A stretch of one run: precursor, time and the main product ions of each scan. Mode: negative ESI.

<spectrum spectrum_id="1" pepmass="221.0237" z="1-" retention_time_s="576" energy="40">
<m_z>221.023 89.003 59.014 142.926 64.983 90.900</m_z>
<intensity>1.00 0.13 0.09 0.07 0.04 0.04</intensity>
</spectrum>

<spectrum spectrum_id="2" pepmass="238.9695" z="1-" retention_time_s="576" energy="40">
<m_z>59.014 116.929 194.906 238.970 211.947 152.933 142.925 220.903 61.018 194.980 88.032 119.029 191.936 110.922</m_z>
<intensity>1.00 0.32 0.19 0.07 0.07 0.06 0.05 0.04 0.04 0.04 0.03 0.03 0.03 0.03</intensity>
</spectrum>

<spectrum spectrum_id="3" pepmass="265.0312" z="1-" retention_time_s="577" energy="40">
<m_z>142.925 133.010 131.014 221.023 265.030 220.903 247.175 159.819</m_z>
<intensity>1.00 0.70 0.33 0.19 0.18 0.16 0.15 0.15</intensity>
</spectrum>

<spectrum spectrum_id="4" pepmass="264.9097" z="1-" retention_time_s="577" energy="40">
<m_z>133.010 142.925 264.910 131.014</m_z>
<intensity>1.00 0.99 0.98 0.24</intensity>
</spectrum>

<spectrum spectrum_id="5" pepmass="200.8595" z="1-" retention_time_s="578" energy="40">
<m_z>99.926 200.860 59.014 100.926</m_z>
<intensity>1.00 0.73 0.07 0.04</intensity>
</spectrum>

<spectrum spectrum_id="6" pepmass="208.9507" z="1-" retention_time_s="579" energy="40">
<m_z>178.912 59.014 208.952</m_z>
<intensity>1.00 0.15 0.13</intensity>
</spectrum>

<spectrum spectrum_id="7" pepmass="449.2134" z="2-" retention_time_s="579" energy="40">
<m_z>449.211 195.957 105.804 112.881 78.258 105.246 102.103 105.126 192.656</m_z>
<intensity>1.00 0.59 0.59 0.56 0.55 0.52 0.52 0.49 0.48</intensity>
</spectrum>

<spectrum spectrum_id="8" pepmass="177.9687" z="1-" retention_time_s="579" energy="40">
<m_z>59.014 91.932 90.923 125.864 149.141</m_z>
<intensity>1.00 0.05 0.04 0.03 0.03</intensity>
</spectrum>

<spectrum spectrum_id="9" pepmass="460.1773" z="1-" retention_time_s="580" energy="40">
<m_z>254.079 128.036 143.047 306.080 278.000 183.971 168.048 178.227 190.028</m_z>
<intensity>1.00 1.00 0.89 0.79 0.70 0.59 0.57 0.56 0.50</intensity>
</spectrum>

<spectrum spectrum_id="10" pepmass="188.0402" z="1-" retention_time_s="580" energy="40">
<m_z>143.933 115.921 99.926 130.946</m_z>
<intensity>1.00 0.33 0.21 0.17</intensity>
</spectrum>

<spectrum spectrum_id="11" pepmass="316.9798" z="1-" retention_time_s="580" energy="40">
<m_z>116.929 59.014 106.034 302.279 302.234 72.009 111.955</m_z>
<intensity>1.00 0.93 0.49 0.49 0.46 0.45 0.40</intensity>
</spectrum>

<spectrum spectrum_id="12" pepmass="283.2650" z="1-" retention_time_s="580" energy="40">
<m_z>283.265 70.816</m_z>
<intensity>1.00 0.01</intensity>
</spectrum>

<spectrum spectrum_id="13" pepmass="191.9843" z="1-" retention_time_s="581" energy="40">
<m_z>59.014 107.926 151.901 50.923 89.000</m_z>
<intensity>1.00 0.05 0.03 0.02 0.02</intensity>
</spectrum>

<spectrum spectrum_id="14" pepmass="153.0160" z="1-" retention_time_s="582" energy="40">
<m_z>133.010 153.016 81.151 131.414 117.922 54.465 64.602</m_z>
<intensity>1.00 0.21 0.04 0.04 0.04 0.03 0.03</intensity>
</spectrum>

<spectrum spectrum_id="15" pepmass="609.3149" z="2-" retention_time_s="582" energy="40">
<m_z>302.292 600.313 212.140 1129.281 600.805 466.120 101.816 129.906 192.898 180.223 254.580 149.485 114.181</m_z>
<intensity>1.00 0.44 0.33 0.29 0.29 0.26 0.25 0.22 0.21 0.20 0.20 0.19 0.19</intensity>
</spectrum>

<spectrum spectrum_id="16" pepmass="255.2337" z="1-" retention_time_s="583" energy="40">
<m_z>255.234 63.808</m_z>
<intensity>1.00 0.01</intensity>
</spectrum>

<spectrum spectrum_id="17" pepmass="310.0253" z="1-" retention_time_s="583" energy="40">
<m_z>302.304 140.386 79.083 98.718 131.011 73.810 87.459</m_z>
<intensity>1.00 0.92 0.88 0.86 0.83 0.79 0.79</intensity>
</spectrum>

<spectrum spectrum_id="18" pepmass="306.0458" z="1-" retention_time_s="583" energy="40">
<m_z>302.280 288.035 175.021 174.025 143.047 202.985 286.833</m_z>
<intensity>1.00 0.79 0.50 0.38 0.35 0.30 0.29</intensity>
</spectrum>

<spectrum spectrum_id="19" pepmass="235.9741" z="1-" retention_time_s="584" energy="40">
<m_z>59.014 191.985 235.974 208.951</m_z>
<intensity>1.00 0.08 0.05 0.03</intensity>
</spectrum>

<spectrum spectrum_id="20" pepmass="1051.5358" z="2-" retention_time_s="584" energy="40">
<m_z>1051.530 1042.523 1043.027 183.090 1036.533 243.110 1769.036 687.178 238.202</m_z>
<intensity>1.00 0.14 0.13 0.08 0.08 0.07 0.06 0.05 0.04</intensity>
</spectrum>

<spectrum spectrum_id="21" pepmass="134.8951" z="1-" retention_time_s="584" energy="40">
<m_z>134.895 99.926</m_z>
<intensity>1.00 0.05</intensity>
</spectrum>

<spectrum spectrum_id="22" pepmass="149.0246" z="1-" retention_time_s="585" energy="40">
<m_z>133.509 120.886 81.645 144.035 52.287 50.515 98.697</m_z>
<intensity>1.00 0.92 0.92 0.91 0.89 0.88 0.84</intensity>
</spectrum>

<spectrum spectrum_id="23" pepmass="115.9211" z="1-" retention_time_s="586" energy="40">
<m_z>115.921 99.926 100.926</m_z>
<intensity>1.00 0.41 0.01</intensity>
</spectrum>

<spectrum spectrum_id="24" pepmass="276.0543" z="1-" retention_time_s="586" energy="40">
<m_z>131.014 130.017 276.054 232.047 145.030</m_z>
<intensity>1.00 0.66 0.59 0.40 0.39</intensity>
</spectrum>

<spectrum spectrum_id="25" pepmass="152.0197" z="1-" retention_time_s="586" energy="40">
<m_z>132.013 133.010 152.020 93.864</m_z>
<intensity>1.00 0.36 0.19 0.05</intensity>
</spectrum>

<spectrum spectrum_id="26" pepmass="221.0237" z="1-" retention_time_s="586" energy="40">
<m_z>221.024 89.002 59.014 142.926 144.922</m_z>
<intensity>1.00 0.12 0.05 0.04 0.04</intensity>
</spectrum>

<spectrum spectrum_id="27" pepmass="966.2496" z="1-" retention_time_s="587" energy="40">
<m_z>128.036 127.052 78.959 147.068 164.091 562.283 79.049</m_z>
<intensity>1.00 0.90 0.87 0.76 0.67 0.66 0.65</intensity>
</spectrum>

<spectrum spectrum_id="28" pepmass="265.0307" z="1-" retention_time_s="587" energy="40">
<m_z>133.009 142.926 265.032 149.129 234.293 184.865 133.078</m_z>
<intensity>1.00 0.93 0.26 0.18 0.18 0.18 0.17</intensity>
</spectrum>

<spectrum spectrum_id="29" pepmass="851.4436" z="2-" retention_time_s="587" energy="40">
<m_z>128.036 127.052 180.079 184.110 237.137 167.084 123.057 167.047 212.104 534.235 184.074 312.170 141.068 198.090 139.052 241.169 181.062 180.115 958.730 839.119 840.390 166.062</m_z>
<intensity>1.00 0.48 0.31 0.23 0.21 0.20 0.20 0.18 0.16 0.16 0.15 0.15 0.15 0.15 0.15 0.14 0.14 0.13 0.13 0.13 0.12 0.12</intensity>
</spectrum>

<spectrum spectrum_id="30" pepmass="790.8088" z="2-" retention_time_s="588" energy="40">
<m_z>128.036 127.051 302.301 180.078 184.111 123.057 198.090 826.843 919.670 113.072 184.072 109.041 830.697 237.136 879.603 110.025 141.068 493.894 761.494 255.149 167.047 671.820</m_z>
<intensity>1.00 0.46 0.43 0.29 0.22 0.21 0.20 0.19 0.18 0.18 0.17 0.17 0.17 0.17 0.16 0.15 0.15 0.15 0.14 0.13 0.13 0.12</intensity>
</spectrum>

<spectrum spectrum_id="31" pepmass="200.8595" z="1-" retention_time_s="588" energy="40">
<m_z>99.926 200.860 59.014 100.926</m_z>
<intensity>1.00 0.66 0.06 0.03</intensity>
</spectrum>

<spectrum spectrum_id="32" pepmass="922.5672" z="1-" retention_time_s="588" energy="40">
<m_z>302.292 128.036 764.297 593.638 419.294 306.021 129.903 113.060</m_z>
<intensity>1.00 0.43 0.28 0.24 0.23 0.23 0.21 0.20</intensity>
</spectrum>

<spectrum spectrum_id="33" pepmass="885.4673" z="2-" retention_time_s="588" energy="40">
<m_z>128.036 127.052 302.298 180.078 869.275 255.147 198.089 905.116 812.382 184.073 184.110 949.970 166.062 944.492 167.083 958.273 880.256 153.067 933.934 923.030 843.940 809.602</m_z>
<intensity>1.00 0.42 0.35 0.30 0.25 0.22 0.21 0.19 0.18 0.18 0.17 0.17 0.16 0.15 0.15 0.15 0.14 0.14 0.14 0.14 0.14 0.14</intensity>
</spectrum>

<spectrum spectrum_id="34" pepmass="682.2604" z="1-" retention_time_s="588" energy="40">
<m_z>474.170 258.170 253.134 322.189 107.011 84.032</m_z>
<intensity>1.00 0.78 0.75 0.73 0.67 0.65</intensity>
</spectrum>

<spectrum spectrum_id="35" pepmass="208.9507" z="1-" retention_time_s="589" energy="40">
<m_z>178.911 59.014 208.951 107.927 80.963 160.053 139.819</m_z>
<intensity>1.00 0.23 0.18 0.13 0.09 0.09 0.08</intensity>
</spectrum>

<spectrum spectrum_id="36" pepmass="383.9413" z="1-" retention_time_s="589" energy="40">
<m_z>59.014 235.974 82.034 315.664 206.792 169.157 101.967 189.868</m_z>
<intensity>1.00 0.49 0.20 0.20 0.20 0.19 0.18 0.18</intensity>
</spectrum>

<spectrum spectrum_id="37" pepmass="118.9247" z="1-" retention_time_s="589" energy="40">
<m_z>118.925 101.924 99.926 101.930</m_z>
<intensity>1.00 0.06 0.02 0.01</intensity>
</spectrum>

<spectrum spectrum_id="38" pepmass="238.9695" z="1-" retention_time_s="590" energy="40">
<m_z>59.014 116.929 194.906 220.902 142.925 211.945 238.972 129.901 78.029 205.137</m_z>
<intensity>1.00 0.30 0.15 0.05 0.04 0.04 0.03 0.03 0.03 0.03</intensity>
</spectrum>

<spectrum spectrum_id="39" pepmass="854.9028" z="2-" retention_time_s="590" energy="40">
<m_z>128.036 854.894 180.079 127.051 974.807 869.026 839.139 895.131 124.041 951.022 900.508 123.056 944.974 1489.764 894.731 241.166 198.088 340.120</m_z>
<intensity>1.00 0.50 0.37 0.35 0.32 0.31 0.28 0.27 0.25 0.25 0.23 0.23 0.23 0.21 0.20 0.20 0.20 0.16</intensity>
</spectrum>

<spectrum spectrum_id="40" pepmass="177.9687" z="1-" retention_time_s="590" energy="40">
<m_z>59.014 91.921 90.924 71.673 61.821</m_z>
<intensity>1.00 0.04 0.04 0.03 0.03</intensity>
</spectrum>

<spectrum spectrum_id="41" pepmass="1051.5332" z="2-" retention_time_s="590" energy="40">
<m_z>1051.541 1049.422 1042.512 1043.037 306.316 217.566 359.178 389.389</m_z>
<intensity>1.00 0.22 0.20 0.19 0.16 0.14 0.14 0.13</intensity>
</spectrum>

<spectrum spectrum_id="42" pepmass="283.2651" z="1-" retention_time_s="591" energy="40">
<m_z>283.265 70.815</m_z>
<intensity>1.00 0.01</intensity>
</spectrum>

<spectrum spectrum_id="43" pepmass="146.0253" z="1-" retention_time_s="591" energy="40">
<m_z>146.025 99.403 136.630 139.696 85.259 54.470 63.424</m_z>
<intensity>1.00 0.08 0.07 0.07 0.07 0.07 0.07</intensity>
</spectrum>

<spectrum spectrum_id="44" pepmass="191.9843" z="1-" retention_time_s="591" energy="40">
<m_z>59.014 107.927 146.862 74.749 78.812 130.585</m_z>
<intensity>1.00 0.07 0.03 0.02 0.02 0.02</intensity>
</spectrum>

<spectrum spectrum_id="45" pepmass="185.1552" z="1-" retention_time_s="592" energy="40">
<m_z>185.155 99.926</m_z>
<intensity>1.00 0.38</intensity>
</spectrum>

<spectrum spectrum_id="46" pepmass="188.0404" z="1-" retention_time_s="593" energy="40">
<m_z>143.933 99.926 115.921</m_z>
<intensity>1.00 0.28 0.23</intensity>
</spectrum>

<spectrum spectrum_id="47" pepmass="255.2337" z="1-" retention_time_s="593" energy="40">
<m_z>255.234 255.167 255.319</m_z>
<intensity>1.00 0.01 0.01</intensity>
</spectrum>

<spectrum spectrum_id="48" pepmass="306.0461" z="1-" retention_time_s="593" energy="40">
<m_z>288.035 174.025 175.021</m_z>
<intensity>1.00 0.84 0.77</intensity>
</spectrum>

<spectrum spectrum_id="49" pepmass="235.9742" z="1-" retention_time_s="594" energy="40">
<m_z>59.014 191.985 235.974 208.951</m_z>
<intensity>1.00 0.08 0.05 0.03</intensity>
</spectrum>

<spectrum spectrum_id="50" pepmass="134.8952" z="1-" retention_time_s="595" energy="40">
<m_z>134.895 99.926 117.919</m_z>
<intensity>1.00 0.07 0.01</intensity>
</spectrum>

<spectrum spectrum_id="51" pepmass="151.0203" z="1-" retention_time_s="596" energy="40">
<m_z>131.014 132.013 136.017 118.900 151.022</m_z>
<intensity>1.00 0.41 0.38 0.15 0.11</intensity>
</spectrum>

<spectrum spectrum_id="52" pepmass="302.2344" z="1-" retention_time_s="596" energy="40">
<m_z>302.233 55.255 114.176 68.922 81.025 62.777 85.438 68.240 63.392</m_z>
<intensity>1.00 0.20 0.20 0.19 0.19 0.18 0.18 0.18 0.17</intensity>
</spectrum>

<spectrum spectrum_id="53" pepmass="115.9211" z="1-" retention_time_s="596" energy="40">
<m_z>115.921 99.926 100.926</m_z>
<intensity>1.00 0.40 0.01</intensity>
</spectrum>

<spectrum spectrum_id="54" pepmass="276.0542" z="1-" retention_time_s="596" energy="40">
<m_z>130.018 131.014 276.055 145.030 232.048 143.925</m_z>
<intensity>1.00 0.90 0.50 0.45 0.45 0.26</intensity>
</spectrum>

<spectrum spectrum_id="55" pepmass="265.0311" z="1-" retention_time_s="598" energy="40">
<m_z>133.010 142.925 220.902 131.014 221.026 265.034 141.929 237.132</m_z>
<intensity>1.00 0.66 0.21 0.20 0.19 0.18 0.15 0.14</intensity>
</spectrum>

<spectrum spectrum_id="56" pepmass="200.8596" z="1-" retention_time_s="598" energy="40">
<m_z>99.926 200.860 59.014 100.926</m_z>
<intensity>1.00 0.70 0.06 0.04</intensity>
</spectrum>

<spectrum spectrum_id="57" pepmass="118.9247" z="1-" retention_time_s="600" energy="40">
<m_z>118.925 101.924 99.926 101.931 105.925 75.934</m_z>
<intensity>1.00 0.05 0.02 0.01 0.01 0.01</intensity>
</spectrum>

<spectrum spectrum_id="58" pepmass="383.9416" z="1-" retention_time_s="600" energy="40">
<m_z>59.014 235.974 275.315 330.862 200.032 217.852 80.087</m_z>
<intensity>1.00 0.39 0.24 0.22 0.20 0.20 0.18</intensity>
</spectrum>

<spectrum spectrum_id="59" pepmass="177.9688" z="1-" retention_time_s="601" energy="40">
<m_z>59.014 50.671 155.120 64.663 149.827</m_z>
<intensity>1.00 0.03 0.03 0.03 0.03</intensity>
</spectrum>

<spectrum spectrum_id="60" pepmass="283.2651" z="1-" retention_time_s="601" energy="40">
<m_z>283.265 283.343 283.161 283.191</m_z>
<intensity>1.00 0.01 0.01 0.01</intensity>
</spectrum>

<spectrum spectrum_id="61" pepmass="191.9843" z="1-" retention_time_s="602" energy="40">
<m_z>59.014 107.927 73.024 139.819</m_z>
<intensity>1.00 0.05 0.03 0.03</intensity>
</spectrum>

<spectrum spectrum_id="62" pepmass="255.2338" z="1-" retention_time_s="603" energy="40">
<m_z>255.234 255.168</m_z>
<intensity>1.00 0.01</intensity>
</spectrum>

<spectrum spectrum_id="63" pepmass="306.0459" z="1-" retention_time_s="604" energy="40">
<m_z>174.024 288.035 175.021 302.293 68.068 236.897</m_z>
<intensity>1.00 0.94 0.94 0.56 0.26 0.25</intensity>
</spectrum>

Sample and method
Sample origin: Mus musculus
MS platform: Thermo Q Exactive HF hybrid Orbitrap
Sample: material: anterior cingulate cortex; genotype: FMR1 knockout; treatment: KO; sample source: Anterior Cingulate Cortex
Project: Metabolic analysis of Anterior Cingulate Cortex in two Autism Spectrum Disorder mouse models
